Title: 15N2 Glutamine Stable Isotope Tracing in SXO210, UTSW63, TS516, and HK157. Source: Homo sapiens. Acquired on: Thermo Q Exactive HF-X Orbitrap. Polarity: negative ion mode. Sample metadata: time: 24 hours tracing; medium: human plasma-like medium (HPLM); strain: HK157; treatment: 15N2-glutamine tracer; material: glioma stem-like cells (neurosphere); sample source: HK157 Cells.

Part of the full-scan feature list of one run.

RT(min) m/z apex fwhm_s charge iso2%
11.32 181.009 2.9e5 240 - -
11.32 180.952 5.3e4 69 - -
11.32 384.957 4.4e4 30 - -
11.36 168.993 5.3e4 21 - -
11.36 141.048 5.1e4 11 - -
11.36 101.079 3.8e4 124 - -
11.36 236.105 3.3e4 46 - -
11.38 351.012 1.1e5 151 - -
11.40 220.944 2.6e5 138 - -
11.40 135.045 3.4e4 26 - -
11.44 127.001 3.3e4 60 - -
11.46 161.959 2.0e5 12 1 -
11.46 119.011 5.1e4 14 - -
11.46 418.901 4.2e4 25 - -
11.46 119.031 3.9e4 51 - -
11.46 172.915 3.5e4 80 - -
11.46 335.902 3.4e4 39 - -
11.46 133.004 3.2e4 55 - -
11.48 168.949 1.1e5 20 - -
11.48 263.012 5.0e4 60 - -
11.50 188.970 1.6e5 12 - -
11.50 270.942 4.4e4 67 - -
11.50 172.953 3.9e4 83 - -
11.50 87.020 3.2e4 32 - -
11.52 384.986 5.9e4 34 - -
11.52 321.037 4.2e4 19 - -
11.52 522.980 3.4e4 14 - -
11.54 137.003 4.6e5 54 - -
11.54 298.931 4.0e4 87 - -
11.56 521.983 6.3e4 16 - -
11.58 96.977 4.7e4 15 - -
11.60 119.011 3.4e4 5 - -
11.60 200.912 3.1e4 26 - -
11.62 119.037 5.1e4 21 - -
11.62 384.834 4.8e4 5 - -
11.62 98.967 4.7e4 20 - -
11.64 579.027 1.5e5 12 1 17
11.64 366.986 6.7e4 116 - -
11.64 385.109 6.3e4 15 - -
11.64 194.956 5.8e4 18 - -
11.64 601.009 3.7e4 8 - -
11.68 168.985 8.4e4 32 - -
11.68 159.031 5.6e4 20 - -
11.68 89.014 5.2e4 15 - -
11.70 116.025 1.6e5 18 - -
11.70 73.018 3.5e4 91 - -
11.72 442.935 3.4e4 44 - -
11.73 203.021 1.9e5 98 - -
11.73 338.988 4.8e4 11 - -
11.75 140.986 5.4e4 19 - -
11.75 352.857 3.9e4 14 - -
11.75 154.966 3.7e4 96 - -
11.75 484.879 3.2e4 42 - -
11.77 328.984 8.8e4 141 - -
11.77 137.035 3.2e4 44 - -
11.79 178.972 5.1e4 12 - -
11.79 80.012 3.3e4 114 - -
11.81 384.893 5.2e4 28 - -
11.81 410.987 4.3e4 83 - -
11.81 126.905 3.2e4 22 - -
11.83 137.003 6.1e5 15 - -
11.83 169.030 1.0e5 9 - -
11.83 385.112 5.7e4 12 - -
11.83 146.966 4.7e4 19 - -
11.83 334.895 3.4e4 21 - -
11.85 116.952 9.0e4 12 - -
11.85 194.956 6.9e4 11 - -
11.85 131.082 6.4e4 18 - -
11.85 213.085 4.7e4 20 - -
11.85 119.037 4.4e4 12 - -
11.85 101.080 3.3e4 13 - -
11.89 164.012 4.4e4 27 - -
11.89 141.020 3.6e4 15 - -
11.91 345.015 4.2e4 36 - -
11.91 433.015 4.0e4 19 - -
11.93 384.831 6.5e4 50 - -
11.93 99.020 3.4e4 296 - -
11.95 143.021 3.5e4 104 - -
11.95 133.004 3.4e4 90 - -
11.97 137.003 6.4e5 11 1 -
11.97 99.006 5.1e5 8 - -
11.97 116.071 3.2e4 53 - -
11.99 384.986 5.1e4 19 - -
12.01 285.989 3.2e4 125 - -
12.05 201.025 1.1e5 242 - -
12.05 223.020 9.6e4 240 - -
12.05 178.972 6.8e4 87 - -
12.05 141.020 4.1e4 19 - -
12.07 194.855 1.7e5 20 - -
12.07 194.955 1.2e5 33 - -
12.07 224.853 7.7e4 36 - -
12.07 116.925 6.1e4 15 - -
12.07 276.943 4.3e4 23 - -
12.07 96.977 4.3e4 21 - -
12.07 185.082 4.0e4 110 - -
12.09 254.961 8.7e4 133 - -
12.09 197.903 4.7e4 33 - -
12.09 149.994 3.2e4 70 - -
12.09 194.920 3.2e4 27 - -
12.11 99.926 1.4e5 23 - -
